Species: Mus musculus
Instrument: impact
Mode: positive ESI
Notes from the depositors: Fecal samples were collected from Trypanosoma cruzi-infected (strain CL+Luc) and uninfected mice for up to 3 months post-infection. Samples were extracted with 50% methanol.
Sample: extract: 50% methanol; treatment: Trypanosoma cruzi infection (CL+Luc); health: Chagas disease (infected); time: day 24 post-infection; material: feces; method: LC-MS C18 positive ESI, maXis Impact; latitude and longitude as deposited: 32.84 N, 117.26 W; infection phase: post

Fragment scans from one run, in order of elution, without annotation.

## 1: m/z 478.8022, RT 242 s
1. 72.0872, 22
2. 86.1017, 41
3. 110.0759, 74
4. 120.0853, 100
5. 130.0896, 22
6. 147.1166, 32
7. 171.1525, 29
8. 173.1321, 32
9. 187.1473, 42
10. 207.1171, 23
11. 223.1570, 40
12. 251.1528, 45
13. 279.1734, 23
14. 464.3186, 33

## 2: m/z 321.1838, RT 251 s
1. 107.0528, 11
2. 108.0857, 71
3. 120.0857, 15
4. 126.0960, 23
5. 134.0635, 11
6. 136.0801, 90
7. 148.0800, 38
8. 150.0954, 100
9. 166.0911, 20
10. 168.1066, 58
11. 169.1088, 15
12. 178.0912, 52
13. 194.0844, 40
14. 196.0999, 28

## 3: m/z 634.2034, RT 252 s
1. 518.2269, 3
2. 522.2469, 4
3. 534.2212, 14
4. 535.2257, 4
5. 536.2366, 100
6. 537.2399, 29
7. 538.2393, 8
8. 554.2469, 9

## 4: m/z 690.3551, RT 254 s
1. 86.1019, 43
2. 110.0760, 16
3. 120.0852, 31
4. 183.1524, 22
5. 195.0926, 13
6. 199.1849, 100
7. 200.1869, 18
8. 211.1474, 16
9. 227.1066, 16
10. 227.1788, 65
11. 228.1823, 15
12. 404.1954, 17
13. 443.2865, 25
14. 556.2535, 14

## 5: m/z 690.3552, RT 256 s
1. 86.1019, 49
2. 120.0854, 33
3. 183.1526, 95
4. 199.1844, 100
5. 211.1471, 67
6. 217.1397, 31
7. 227.1788, 60
8. 233.1537, 39
9. 312.1940, 39
10. 443.2900, 95
11. 444.2895, 36
12. 536.2336, 27
13. 541.3035, 47
14. 552.2117, 20

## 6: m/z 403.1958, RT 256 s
1. 136.0800, 3
2. 147.1194, 3
3. 273.1375, 3
4. 273.1707, 8
5. 331.1749, 100
6. 332.1796, 15
7. 345.1915, 11
8. 403.1952, 97

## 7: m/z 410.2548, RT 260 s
1. 123.0478, 28
2. 147.0485, 12
3. 177.0601, 11
4. 221.1567, 9
5. 241.0413, 10
6. 249.1511, 17
7. 327.0585, 11
8. 369.0665, 77
9. 370.0712, 21
10. 387.0770, 100
11. 388.0814, 22
12. 392.3247, 11
13. 408.2771, 16
14. 410.2556, 24

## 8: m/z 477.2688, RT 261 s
1. 120.0858, 4
2. 247.0872, 4
3. 325.1549, 4
4. 351.1847, 8
5. 369.1967, 5
6. 399.1229, 3
7. 405.2488, 77
8. 406.2516, 22
9. 407.2548, 2
10. 451.1714, 3
11. 477.2693, 100

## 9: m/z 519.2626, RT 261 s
1. 86.1025, 10
2. 110.0761, 30
3. 119.0548, 12
4. 120.0861, 20
5. 126.0266, 8
6. 136.0803, 100
7. 137.0828, 12
8. 209.1440, 13
9. 237.1407, 11
10. 249.1630, 22
11. 344.1743, 12
12. 386.1925, 11
13. 513.2480, 11
14. 517.3045, 9

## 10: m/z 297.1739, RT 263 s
1. 83.0917, 24
2. 110.0645, 48
3. 124.0805, 64
4. 125.0858, 38
5. 126.0950, 30
6. 136.0806, 37
7. 164.0766, 47
8. 211.1274, 79
9. 212.1321, 34
10. 225.1423, 48
11. 270.1380, 26
12. 271.1465, 33
13. 283.1465, 39
14. 285.1614, 100

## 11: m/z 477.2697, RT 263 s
1. 120.0869, 3
2. 180.1075, 5
3. 227.1410, 3
4. 247.0921, 5
5. 333.1758, 5
6. 337.2574, 4
7. 351.1885, 8
8. 352.1927, 4
9. 369.1984, 7
10. 405.2481, 69
11. 406.2520, 15
12. 433.1598, 4
13. 451.1701, 5
14. 477.2698, 100

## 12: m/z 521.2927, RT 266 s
1. 86.1021, 4
2. 110.0758, 5
3. 120.0849, 9
4. 126.0273, 3
5. 130.0914, 4
6. 136.0792, 13
7. 159.0971, 3
8. 329.0592, 3
9. 396.2760, 3
10. 449.2736, 50
11. 450.2787, 12
12. 451.2806, 3
13. 519.3017, 6
14. 521.2946, 100

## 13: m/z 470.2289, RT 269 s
1. 110.0756, 6
2. 156.0814, 7
3. 345.1470, 100
4. 346.1492, 19
5. 351.1883, 6
6. 367.1796, 4
7. 369.1952, 4
8. 468.3080, 11

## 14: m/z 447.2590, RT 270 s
1. 110.0757, 7
2. 124.0812, 4
3. 134.0334, 4
4. 136.0669, 4
5. 140.1116, 6
6. 156.0808, 6
7. 253.1961, 4
8. 279.2344, 4
9. 293.2104, 4
10. 351.1875, 5
11. 375.2380, 100
12. 376.2418, 20
13. 445.2584, 10
14. 447.2597, 98

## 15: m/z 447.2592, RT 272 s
1. 110.0763, 5
2. 124.0803, 3
3. 134.0332, 4
4. 140.1109, 5
5. 156.0820, 3
6. 351.1861, 4
7. 375.2380, 100
8. 376.2400, 21
9. 445.2601, 7
10. 447.2593, 100

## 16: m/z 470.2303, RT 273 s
1. 86.1013, 5
2. 110.0766, 9
3. 156.0797, 12
4. 180.1058, 5
5. 225.1660, 4
6. 247.0901, 6
7. 287.1419, 6
8. 327.1385, 5
9. 345.1471, 100
10. 346.1517, 21
11. 347.1588, 12
12. 349.1673, 5
13. 351.1885, 8
14. 468.3044, 16

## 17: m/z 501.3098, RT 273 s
1. 86.1021, 13
2. 98.1021, 29
3. 116.0760, 17
4. 132.0863, 17
5. 134.1008, 22
6. 217.1744, 58
7. 218.1749, 8
8. 229.1592, 8
9. 245.1684, 100
10. 246.1716, 19
11. 273.1636, 54
12. 274.1664, 10
13. 337.2563, 9
14. 462.2685, 8

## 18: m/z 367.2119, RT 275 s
1. 105.0743, 4
2. 110.0759, 4
3. 121.1051, 4
4. 129.0718, 4
5. 131.0531, 5
6. 135.0828, 5
7. 135.1229, 4
8. 145.1060, 4
9. 225.0805, 4
10. 263.0875, 12
11. 351.1777, 5
12. 365.1689, 4
13. 365.1980, 5
14. 367.2115, 100

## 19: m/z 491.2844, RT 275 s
1. 86.1019, 3
2. 120.0858, 4
3. 209.1373, 5
4. 233.1664, 4
5. 261.1614, 2
6. 351.1886, 7
7. 369.1983, 8
8. 419.2637, 74
9. 420.2689, 18
10. 489.3161, 2
11. 491.2843, 100

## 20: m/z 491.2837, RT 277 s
1. 120.0868, 3
2. 209.1373, 2
3. 233.1693, 4
4. 351.1866, 7
5. 367.1315, 11
6. 368.1363, 7
7. 369.1970, 5
8. 419.2639, 64
9. 420.2658, 13
10. 421.2686, 4
11. 491.2840, 100

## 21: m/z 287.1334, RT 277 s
1. 85.0336, 59
2. 103.0432, 7
3. 107.0901, 11
4. 144.1055, 18
5. 147.1212, 9
6. 162.1166, 44
7. 163.1181, 10
8. 163.9736, 48
9. 175.0809, 10
10. 181.9829, 76
11. 199.9932, 100
12. 201.9894, 7
13. 215.0571, 7
14. 218.0058, 36

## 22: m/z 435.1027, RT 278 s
1. 109.1066, 5
2. 124.0453, 6
3. 188.0385, 5
4. 216.1089, 5
5. 228.0514, 100
6. 229.0592, 98
7. 230.0605, 17
8. 240.1082, 8
9. 304.1241, 9
10. 368.2271, 5
11. 369.1976, 5
12. 414.2332, 5
13. 433.2315, 5
14. 435.1032, 16

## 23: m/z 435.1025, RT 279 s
1. 109.1067, 11
2. 139.1185, 13
3. 147.1209, 10
4. 216.1086, 29
5. 228.0511, 89
6. 229.0590, 100
7. 230.0624, 21
8. 242.1220, 12
9. 300.1312, 16
10. 351.1881, 20
11. 369.1989, 38
12. 370.2016, 14
13. 414.2294, 16
14. 435.1055, 18

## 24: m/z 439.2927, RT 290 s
1. 85.0346, 47
2. 103.0811, 24
3. 123.0494, 92
4. 131.0749, 100
5. 137.0640, 70
6. 163.0790, 20
7. 249.1900, 18
8. 277.1827, 81
9. 278.1859, 14
10. 308.0695, 28
11. 351.0919, 21
12. 371.2162, 14
13. 379.2126, 23
14. 439.2889, 34

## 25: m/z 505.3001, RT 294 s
1. 355.2664, 6
2. 373.2768, 2
3. 433.2797, 58
4. 434.2824, 13
5. 435.2876, 2
6. 447.2963, 2
7. 503.2676, 2
8. 503.2993, 2
9. 505.3004, 100

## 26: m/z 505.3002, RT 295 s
1. 120.0864, 2
2. 133.1068, 2
3. 149.1033, 2
4. 355.2674, 6
5. 356.2670, 2
6. 373.2705, 3
7. 433.2794, 41
8. 434.2833, 9
9. 435.2924, 2
10. 447.2924, 7
11. 502.3313, 2
12. 503.2695, 3
13. 503.3268, 4
14. 505.3008, 100

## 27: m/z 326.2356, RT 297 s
1. 79.0594, 14
2. 86.1020, 100
3. 93.0750, 36
4. 105.0741, 21
5. 107.0901, 33
6. 131.0909, 34
7. 132.1062, 64
8. 133.1057, 83
9. 135.0850, 16
10. 135.1222, 49
11. 149.1370, 42
12. 151.1162, 20
13. 159.1223, 46
14. 177.1313, 35

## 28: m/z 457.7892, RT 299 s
1. 85.0335, 5
2. 95.0898, 5
3. 131.0740, 8
4. 149.1005, 18
5. 159.1218, 7
6. 161.1374, 7
7. 355.2661, 17
8. 387.2405, 6
9. 389.2538, 100
10. 390.2569, 8
11. 429.2362, 5
12. 431.2666, 10
13. 445.2043, 6
14. 447.2452, 9

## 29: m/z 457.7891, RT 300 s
1. 131.0749, 6
2. 149.0993, 13
3. 159.1217, 10
4. 355.2650, 16
5. 387.2377, 6
6. 389.2542, 100
7. 390.2556, 9
8. 409.1808, 7
9. 413.2528, 7
10. 427.1967, 5
11. 429.2375, 9
12. 431.2667, 12
13. 445.2068, 5
14. 447.2431, 9

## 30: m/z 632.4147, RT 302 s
1. 159.1211, 14
2. 161.1370, 12
3. 337.2542, 12
4. 355.2648, 100
5. 356.2699, 27
6. 373.2760, 33
7. 374.2789, 10
8. 429.2329, 15
9. 445.2264, 11
10. 447.2426, 41
11. 465.2541, 59
12. 466.2596, 14
13. 481.2490, 20
14. 632.4141, 50

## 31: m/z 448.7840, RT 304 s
1. 133.1062, 13
2. 135.1206, 13
3. 159.1211, 29
4. 161.1360, 16
5. 337.2540, 13
6. 353.2487, 13
7. 355.2657, 72
8. 356.2707, 15
9. 411.2230, 19
10. 427.2187, 26
11. 429.2329, 43
12. 445.2285, 53
13. 446.2325, 21
14. 447.2447, 100

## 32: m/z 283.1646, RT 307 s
1. 95.0909, 15
2. 105.0745, 16
3. 145.1059, 14
4. 159.1213, 24
5. 187.1105, 16
6. 196.0991, 16
7. 197.1131, 14
8. 200.1184, 22
9. 206.1178, 35
10. 215.1231, 72
11. 223.1204, 16
12. 224.1278, 100
13. 233.1330, 31
14. 269.1073, 14

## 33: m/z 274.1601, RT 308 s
1. 93.0755, 18
2. 95.0906, 26
3. 119.0891, 25
4. 121.1069, 17
5. 145.1070, 19
6. 159.1204, 26
7. 200.1180, 20
8. 203.0639, 19
9. 203.1051, 19
10. 206.1174, 28
11. 215.1226, 79
12. 224.1291, 100
13. 233.1335, 32
14. 269.1080, 19

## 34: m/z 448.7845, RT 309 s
1. 124.0804, 6
2. 147.1212, 6
3. 159.1220, 13
4. 161.1359, 6
5. 355.2660, 25
6. 356.2697, 6
7. 373.2757, 9
8. 411.2236, 10
9. 429.2334, 29
10. 430.2375, 9
11. 437.2746, 5
12. 445.2282, 7
13. 446.2779, 8
14. 447.2440, 100

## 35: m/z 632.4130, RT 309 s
1. 159.1215, 9
2. 337.2544, 7
3. 355.2657, 44
4. 356.2686, 14
5. 373.2769, 15
6. 410.2614, 5
7. 419.2643, 5
8. 429.2325, 10
9. 446.2816, 4
10. 447.2436, 39
11. 448.2477, 12
12. 465.2539, 16
13. 483.2623, 5
14. 632.4153, 100

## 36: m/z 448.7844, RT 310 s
1. 124.0804, 13
2. 133.1059, 6
3. 135.1220, 7
4. 140.1113, 12
5. 147.1214, 7
6. 159.1210, 14
7. 161.1368, 9
8. 355.2667, 29
9. 356.2690, 9
10. 411.2232, 12
11. 429.2326, 33
12. 430.2369, 8
13. 446.2777, 7
14. 447.2438, 100

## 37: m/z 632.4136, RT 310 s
1. 159.1206, 8
2. 161.1376, 6
3. 355.2665, 52
4. 356.2696, 11
5. 373.2764, 16
6. 374.2798, 5
7. 419.2666, 6
8. 429.2336, 11
9. 447.2433, 37
10. 448.2471, 10
11. 465.2524, 20
12. 466.2587, 6
13. 483.2654, 8
14. 632.4150, 100

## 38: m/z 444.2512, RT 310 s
1. 122.0642, 17
2. 124.0801, 11
3. 138.0959, 100
4. 139.0981, 11
5. 140.1115, 18
6. 159.1212, 5
7. 207.1527, 16
8. 235.1487, 7
9. 251.1790, 47
10. 252.1814, 7
11. 279.1740, 7
12. 355.2664, 8
13. 429.2368, 9
14. 444.2507, 19

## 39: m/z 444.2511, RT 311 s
1. 122.0644, 19
2. 124.0801, 9
3. 138.0956, 100
4. 139.0981, 8
5. 140.1120, 17
6. 159.1212, 5
7. 207.1524, 18
8. 235.1482, 7
9. 251.1794, 39
10. 252.1834, 9
11. 279.1740, 8
12. 355.2651, 7
13. 429.2349, 7
14. 444.2514, 17

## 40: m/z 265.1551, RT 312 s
1. 93.0750, 26
2. 95.0903, 39
3. 105.0748, 25
4. 107.0921, 36
5. 145.1034, 30
6. 157.1079, 25
7. 159.1202, 40
8. 196.0981, 32
9. 205.1084, 25
10. 206.1196, 49
11. 215.1240, 79
12. 223.1206, 26
13. 224.1286, 100
14. 233.1342, 26

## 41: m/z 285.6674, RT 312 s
1. 95.0908, 10
2. 105.0746, 10
3. 133.1063, 10
4. 147.1213, 10
5. 159.1216, 18
6. 161.1371, 10
7. 190.0970, 8
8. 196.0980, 12
9. 197.1125, 11
10. 200.1180, 11
11. 206.1186, 38
12. 215.1237, 73
13. 224.1289, 100
14. 233.1341, 35

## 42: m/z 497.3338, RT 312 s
1. 131.0750, 100
2. 149.1002, 61
3. 159.1219, 20
4. 189.1313, 24
5. 337.2542, 18
6. 349.1698, 15
7. 355.2707, 16
8. 417.2397, 16
9. 435.2499, 17
10. 447.2422, 22
11. 464.2849, 27
12. 465.2569, 16
13. 466.2578, 22
14. 495.2896, 13

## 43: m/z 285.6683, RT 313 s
1. 95.0905, 11
2. 105.0751, 10
3. 133.1064, 9
4. 147.1215, 10
5. 159.1214, 16
6. 190.0981, 9
7. 196.1001, 12
8. 197.1104, 9
9. 200.1196, 10
10. 206.1185, 40
11. 215.1229, 57
12. 224.1286, 100
13. 233.1336, 30
14. 269.1089, 9

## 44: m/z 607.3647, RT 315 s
1. 166.0906, 2
2. 289.1540, 2
3. 301.1600, 1
4. 355.2664, 2
5. 467.2480, 3
6. 485.2555, 9
7. 486.2615, 3
8. 535.3450, 21
9. 536.3457, 6
10. 565.2161, 3
11. 569.2480, 2
12. 583.2274, 2
13. 605.3641, 1
14. 607.3680, 100

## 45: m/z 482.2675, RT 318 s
1. 158.1008, 16
2. 169.1386, 10
3. 176.1113, 52
4. 177.1132, 6
5. 188.1477, 19
6. 245.1680, 10
7. 279.1744, 7
8. 289.1940, 44
9. 290.1966, 9
10. 317.1825, 26
11. 335.1923, 100
12. 336.1958, 17
13. 353.2026, 69
14. 354.2062, 11

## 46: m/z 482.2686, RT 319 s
1. 75.0324, 5
2. 158.1013, 9
3. 169.1383, 5
4. 169.1753, 4
5. 176.1112, 26
6. 177.1137, 4
7. 188.1479, 8
8. 241.1583, 12
9. 289.1939, 18
10. 317.1815, 23
11. 335.1927, 100
12. 336.1947, 17
13. 353.2024, 56
14. 354.2059, 11

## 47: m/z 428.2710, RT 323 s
1. 145.1060, 5
2. 147.1216, 8
3. 159.1217, 7
4. 161.1373, 7
5. 199.1517, 6
6. 213.1674, 9
7. 227.1844, 5
8. 245.1571, 6
9. 247.1716, 5
10. 355.2661, 100
11. 356.2692, 25
12. 373.2764, 10
13. 411.2223, 13
14. 412.2281, 5

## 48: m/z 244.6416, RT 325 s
1. 93.0754, 21
2. 97.9724, 30
3. 105.0746, 41
4. 107.0904, 38
5. 170.0826, 54
6. 177.0891, 25
7. 183.0907, 22
8. 196.0982, 22
9. 197.1073, 23
10. 203.0617, 26
11. 206.1175, 36
12. 215.1237, 33
13. 224.1287, 100
14. 233.1344, 35

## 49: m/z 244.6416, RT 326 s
1. 97.9716, 47
2. 105.0747, 65
3. 107.0906, 37
4. 119.0891, 33
5. 131.0894, 35
6. 159.1212, 29
7. 169.0728, 30
8. 170.0820, 59
9. 196.0970, 29
10. 203.0638, 31
11. 206.1190, 49
12. 215.1222, 38
13. 224.1290, 100
14. 233.1335, 36

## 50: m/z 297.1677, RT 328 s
1. 123.0489, 100
2. 124.0523, 7
3. 125.0573, 5
4. 137.0628, 8
5. 145.0755, 7
6. 151.0314, 6
7. 154.0790, 15
8. 160.0628, 5
9. 163.0788, 10
10. 174.0947, 31
11. 203.1152, 28
12. 209.0714, 7
13. 232.1367, 12
14. 249.1032, 6

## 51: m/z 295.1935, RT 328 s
1. 107.0904, 6
2. 123.0489, 100
3. 124.0511, 10
4. 137.0649, 12
5. 154.0794, 18
6. 163.0811, 10
7. 174.0965, 23
8. 177.0920, 6
9. 203.1163, 27
10. 206.1204, 9
11. 209.0729, 6
12. 224.1289, 20
13. 233.1341, 8
14. 277.1847, 6

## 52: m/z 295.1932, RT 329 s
1. 123.0484, 100
2. 124.0517, 8
3. 133.0214, 7
4. 134.0635, 6
5. 137.0634, 7
6. 153.0708, 7
7. 154.0801, 16
8. 170.0798, 7
9. 174.0958, 20
10. 203.1156, 20
11. 206.1176, 6
12. 224.1274, 17
13. 233.1364, 8
14. 277.1829, 6

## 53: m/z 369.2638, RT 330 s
1. 107.0909, 12
2. 121.1053, 10
3. 145.1059, 17
4. 147.1216, 18
5. 159.1220, 15
6. 199.1520, 15
7. 213.1685, 16
8. 227.1853, 13
9. 239.1849, 11
10. 245.1556, 11
11. 247.1747, 11
12. 254.2038, 11
13. 355.2664, 78
14. 369.2644, 100

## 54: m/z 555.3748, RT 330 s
1. 85.0348, 9
2. 103.0801, 30
3. 131.0749, 100
4. 132.0779, 7
5. 166.0903, 10
6. 175.1375, 7
7. 277.0923, 22
8. 333.2096, 10
9. 449.2570, 10
10. 455.3131, 41
11. 456.3161, 9
12. 457.3307, 6
13. 523.3592, 6
14. 553.2578, 10

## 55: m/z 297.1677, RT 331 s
1. 81.0751, 7
2. 105.0744, 14
3. 123.0480, 100
4. 154.0796, 20
5. 161.1390, 8
6. 163.0807, 10
7. 174.0955, 43
8. 191.0638, 17
9. 203.1164, 31
10. 209.0732, 11
11. 216.1345, 8
12. 225.1360, 13
13. 232.1349, 8
14. 249.1079, 9

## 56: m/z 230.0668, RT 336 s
1. 115.0577, 7
2. 130.0346, 14
3. 156.0857, 7
4. 158.0645, 29
5. 169.0564, 40
6. 170.0640, 11
7. 174.0398, 22
8. 175.0267, 6
9. 197.0868, 10
10. 202.0359, 100
11. 202.0730, 6
12. 203.0387, 11
13. 215.0419, 6
14. 230.0670, 81

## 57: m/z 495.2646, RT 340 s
1. 85.0340, 39
2. 123.0492, 75
3. 124.0521, 5
4. 144.1066, 14
5. 149.1011, 6
6. 305.2525, 18
7. 333.2454, 100
8. 334.2473, 22
9. 431.2488, 7
10. 435.2761, 21
11. 436.2802, 7
12. 449.2598, 5
13. 465.2554, 6
14. 467.2701, 6

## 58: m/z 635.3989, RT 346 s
1. 536.2377, 1
2. 563.3777, 18
3. 564.3821, 5
4. 565.3853, 1
5. 635.3993, 100

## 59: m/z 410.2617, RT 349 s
1. 133.1066, 20
2. 145.1064, 32
3. 147.1201, 20
4. 149.1380, 25
5. 159.1223, 20
6. 161.1366, 22
7. 215.1809, 22
8. 309.2609, 100
9. 337.2534, 30
10. 355.2666, 93
11. 356.2715, 22
12. 357.2810, 43
13. 373.2778, 26
14. 392.2512, 23

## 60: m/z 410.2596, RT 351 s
1. 135.1219, 26
2. 145.1051, 40
3. 147.1208, 32
4. 149.1374, 27
5. 159.1197, 30
6. 161.1375, 36
7. 213.1684, 31
8. 215.1828, 32
9. 309.2603, 100
10. 337.2552, 31
11. 355.2661, 94
12. 357.2824, 27
13. 373.2777, 26
14. 401.2566, 25

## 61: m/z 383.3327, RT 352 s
1. 81.0753, 26
2. 95.0899, 30
3. 102.0971, 46
4. 104.1113, 42
5. 105.0745, 19
6. 109.1060, 24
7. 121.1071, 21
8. 133.1085, 22
9. 135.1221, 23
10. 147.1219, 31
11. 159.1192, 21
12. 161.1357, 23
13. 215.1835, 23
14. 383.3371, 100

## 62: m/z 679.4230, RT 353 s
1. 299.1455, 4
2. 301.1591, 1
3. 337.2404, 2
4. 367.2495, 1
5. 537.2400, 2
6. 607.3979, 1
7. 621.4282, 3
8. 622.4178, 1
9. 677.4256, 2
10. 679.4243, 100

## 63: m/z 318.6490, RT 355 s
1. 159.1215, 10
2. 199.1520, 9
3. 202.0208, 13
4. 210.0485, 17
5. 220.0330, 18
6. 228.0582, 10
7. 238.0423, 30
8. 246.0108, 21
9. 254.0367, 12
10. 256.0521, 31
11. 264.0216, 47
12. 282.0314, 100
13. 283.0351, 12
14. 300.0428, 17

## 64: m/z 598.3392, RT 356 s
1. 146.0646, 15
2. 162.0593, 98
3. 163.0618, 10
4. 190.0539, 54
5. 191.0573, 7
6. 208.0641, 100
7. 209.0671, 11
8. 245.1566, 4
9. 337.2548, 6
10. 355.2649, 62
11. 356.2700, 17
12. 462.2679, 5

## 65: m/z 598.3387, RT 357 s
1. 146.0643, 16
2. 162.0591, 100
3. 163.0623, 10
4. 190.0536, 63
5. 191.0572, 9
6. 208.0640, 94
7. 209.0672, 12
8. 245.1565, 5
9. 337.2538, 6
10. 355.2647, 65
11. 356.2690, 18
12. 462.2711, 3

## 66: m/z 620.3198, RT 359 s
1. 208.0648, 5
2. 230.0461, 100
3. 231.0489, 11
4. 355.2657, 6
5. 413.2675, 29
6. 414.2726, 7
7. 431.2778, 4
8. 620.3198, 81

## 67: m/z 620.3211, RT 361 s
1. 230.0459, 100
2. 231.0490, 9
3. 355.2656, 4
4. 413.2669, 28
5. 414.2714, 9
6. 431.2797, 4
7. 485.2883, 4
8. 618.4257, 3
9. 620.3209, 79

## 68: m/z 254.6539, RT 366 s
1. 81.0757, 81
2. 93.0745, 69
3. 95.0911, 55
4. 105.0749, 70
5. 107.0904, 81
6. 109.1060, 51
7. 119.0908, 65
8. 130.0515, 53
9. 147.1218, 50
10. 170.0818, 91
11. 177.0898, 51
12. 184.0979, 63
13. 217.0787, 53
14. 225.1370, 100

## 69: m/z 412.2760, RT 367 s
1. 135.1211, 12
2. 147.1212, 18
3. 149.1369, 12
4. 161.1364, 14
5. 163.1517, 10
6. 175.1514, 10
7. 201.1686, 9
8. 215.1833, 15
9. 247.1729, 13
10. 261.1879, 9
11. 275.2048, 10
12. 357.2815, 100
13. 358.2831, 29
14. 395.2284, 13

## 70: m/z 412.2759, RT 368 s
1. 107.0905, 12
2. 121.1051, 11
3. 135.1216, 14
4. 147.1205, 18
5. 149.1365, 10
6. 161.1367, 14
7. 195.1417, 11
8. 215.1827, 16
9. 221.1567, 10
10. 247.1725, 12
11. 275.2030, 10
12. 357.2815, 100
13. 358.2856, 23
14. 395.2280, 11

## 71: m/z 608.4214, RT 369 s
1. 261.1882, 4
2. 275.2033, 4
3. 339.2707, 4
4. 357.2812, 100
5. 358.2845, 30
6. 359.2881, 4
7. 413.2386, 4
8. 431.2492, 18
9. 432.2522, 5
10. 447.2430, 13
11. 449.2591, 47
12. 450.2622, 11
13. 467.2689, 19
14. 468.2743, 6

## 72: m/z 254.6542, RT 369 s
1. 81.0749, 63
2. 93.0757, 100
3. 95.0905, 69
4. 105.0749, 59
5. 107.0898, 81
6. 109.1062, 60
7. 130.0518, 64
8. 143.0587, 55
9. 147.1209, 52
10. 170.0824, 91
11. 203.0632, 59
12. 207.0588, 51
13. 217.0798, 78
14. 225.1357, 97

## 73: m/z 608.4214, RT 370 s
1. 195.1420, 4
2. 215.1835, 4
3. 247.1727, 4
4. 339.2706, 4
5. 357.2815, 100
6. 358.2840, 28
7. 413.2404, 4
8. 431.2485, 18
9. 432.2508, 5
10. 447.2439, 13
11. 449.2592, 49
12. 450.2625, 14
13. 467.2693, 20
14. 468.2725, 5

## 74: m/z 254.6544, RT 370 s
1. 91.0588, 46
2. 93.0751, 60
3. 95.0913, 51
4. 105.0754, 50
5. 107.0905, 88
6. 109.1066, 54
7. 119.0905, 48
8. 121.1053, 45
9. 133.1067, 46
10. 170.0825, 60
11. 177.0893, 52
12. 207.0569, 54
13. 217.0780, 56
14. 225.1368, 100

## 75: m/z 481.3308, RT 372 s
1. 149.1001, 3
2. 184.0769, 4
3. 306.2821, 65
4. 307.2850, 20
5. 313.2183, 4
6. 341.2115, 3
7. 397.2742, 11
8. 398.2749, 3
9. 432.2509, 5
10. 437.2658, 9
11. 438.2737, 3
12. 449.2571, 3
13. 450.2606, 6
14. 481.3301, 100

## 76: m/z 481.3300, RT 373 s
1. 149.0990, 2
2. 184.0766, 7
3. 306.2827, 56
4. 307.2852, 21
5. 313.2168, 3
6. 397.2711, 8
7. 398.2773, 2
8. 414.2424, 3
9. 432.2501, 4
10. 437.2667, 10
11. 438.2701, 3
12. 449.2583, 2
13. 450.2652, 5
14. 481.3308, 100

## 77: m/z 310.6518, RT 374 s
1. 145.1059, 11
2. 159.1213, 10
3. 186.0275, 12
4. 202.0188, 14
5. 204.0371, 10
6. 220.0314, 21
7. 222.0473, 14
8. 230.0154, 15
9. 238.0415, 37
10. 240.0584, 23
11. 248.0263, 50
12. 266.0367, 100
13. 267.0385, 11
14. 284.0472, 14

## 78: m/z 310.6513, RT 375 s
1. 119.0898, 9
2. 145.1059, 12
3. 186.0273, 15
4. 202.0207, 21
5. 204.0371, 12
6. 220.0318, 25
7. 222.0472, 16
8. 230.0155, 18
9. 238.0418, 35
10. 240.0566, 28
11. 248.0263, 44
12. 266.0370, 100
13. 267.0406, 12
14. 284.0469, 12

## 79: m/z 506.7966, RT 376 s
1. 230.0163, 18
2. 248.0262, 40
3. 266.0369, 99
4. 284.0489, 14
5. 302.1479, 11
6. 355.2658, 100
7. 356.2684, 31
8. 357.2803, 42
9. 358.2836, 16
10. 429.2316, 13
11. 431.2488, 12
12. 447.2432, 21
13. 449.2576, 28
14. 465.2534, 13

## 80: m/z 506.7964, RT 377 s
1. 247.1734, 10
2. 248.0274, 41
3. 266.0357, 88
4. 355.2656, 100
5. 356.2690, 27
6. 357.2801, 45
7. 358.2829, 15
8. 411.2245, 15
9. 429.2349, 17
10. 431.2479, 15
11. 447.2446, 19
12. 449.2585, 25
13. 465.2538, 15
14. 467.2686, 12

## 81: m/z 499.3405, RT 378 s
1. 184.0780, 2
2. 195.0072, 5
3. 333.2427, 5
4. 357.2812, 2
5. 433.2831, 2
6. 461.2931, 14
7. 461.7926, 4
8. 462.2962, 3
9. 479.3174, 4
10. 496.3163, 3
11. 497.3132, 56
12. 497.8055, 17
13. 499.3401, 100

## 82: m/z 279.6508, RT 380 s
1. 86.1005, 24
2. 93.0755, 23
3. 104.1131, 24
4. 125.0047, 77
5. 131.0061, 21
6. 135.1205, 26
7. 136.9358, 36
8. 154.9482, 20
9. 172.9568, 37
10. 184.0765, 100
11. 216.9815, 23
12. 225.1396, 36
13. 240.1006, 27
14. 271.1247, 23

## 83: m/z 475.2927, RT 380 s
1. 149.1008, 20
2. 184.0764, 31
3. 240.1041, 24
4. 306.2829, 86
5. 337.2105, 19
6. 337.2752, 36
7. 413.2376, 32
8. 431.2477, 50
9. 439.2802, 22
10. 449.2599, 83
11. 450.2613, 20
12. 467.2693, 28
13. 473.3279, 22
14. 475.2914, 100

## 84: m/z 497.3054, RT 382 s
1. 104.1129, 11
2. 184.0783, 20
3. 195.0078, 11
4. 333.2480, 13
5. 337.2789, 11
6. 433.2807, 9
7. 449.2589, 14
8. 457.2360, 22
9. 461.2973, 16
10. 461.7986, 12
11. 462.2917, 8
12. 481.3343, 9
13. 495.3098, 50
14. 497.3120, 100

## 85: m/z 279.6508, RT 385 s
1. 86.1010, 17
2. 104.1121, 58
3. 112.9954, 26
4. 125.0047, 26
5. 131.0058, 21
6. 136.9356, 22
7. 149.0171, 17
8. 154.9461, 24
9. 162.9507, 16
10. 172.9566, 16
11. 180.9610, 30
12. 184.0775, 100
13. 198.9720, 30
14. 216.9832, 23

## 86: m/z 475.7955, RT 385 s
1. 104.1117, 38
2. 184.0776, 100
3. 240.1019, 40
4. 280.1530, 78
5. 289.1584, 29
6. 306.2811, 31
7. 337.2074, 68
8. 337.2746, 43
9. 413.2392, 40
10. 431.2481, 79
11. 432.2547, 27
12. 449.2584, 70
13. 467.2697, 36
14. 473.1999, 27

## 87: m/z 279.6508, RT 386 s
1. 104.1121, 49
2. 112.9952, 22
3. 125.0041, 21
4. 131.0058, 19
5. 136.9351, 24
6. 149.0164, 17
7. 154.9463, 23
8. 162.9514, 14
9. 172.9562, 14
10. 180.9617, 25
11. 184.0774, 100
12. 190.9657, 15
13. 198.9723, 25
14. 216.9815, 22

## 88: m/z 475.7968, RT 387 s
1. 104.1132, 21
2. 184.0771, 100
3. 240.1025, 37
4. 280.1525, 76
5. 306.2841, 34
6. 337.2055, 50
7. 337.2776, 28
8. 413.2380, 42
9. 431.2490, 77
10. 432.2534, 29
11. 449.2604, 93
12. 450.2622, 29
13. 467.2687, 37
14. 473.1974, 25

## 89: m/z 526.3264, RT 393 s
1. 131.0750, 10
2. 165.0965, 4
3. 181.0829, 2
4. 184.0767, 4
5. 201.1002, 4
6. 230.1254, 3
7. 259.1398, 2
8. 337.2805, 3
9. 490.3146, 35
10. 490.8138, 21
11. 491.2820, 2
12. 491.3189, 4
13. 491.8345, 2
14. 526.3245, 100

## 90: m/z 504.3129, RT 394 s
1. 131.0753, 8
2. 135.1230, 3
3. 184.0764, 4
4. 195.0093, 12
5. 201.1018, 6
6. 230.1188, 4
7. 337.2743, 4
8. 347.1870, 5
9. 468.3020, 31
10. 468.8021, 20
11. 469.3012, 5
12. 501.3517, 12
13. 502.3588, 9
14. 504.3098, 100

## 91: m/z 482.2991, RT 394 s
1. 131.0757, 6
2. 149.1009, 9
3. 174.0953, 4
4. 184.0770, 4
5. 189.1318, 5
6. 194.1095, 3
7. 230.1198, 6
8. 308.2983, 83
9. 309.3020, 16
10. 397.2757, 5
11. 446.2885, 19
12. 446.7909, 5
13. 479.2818, 5
14. 482.2980, 100
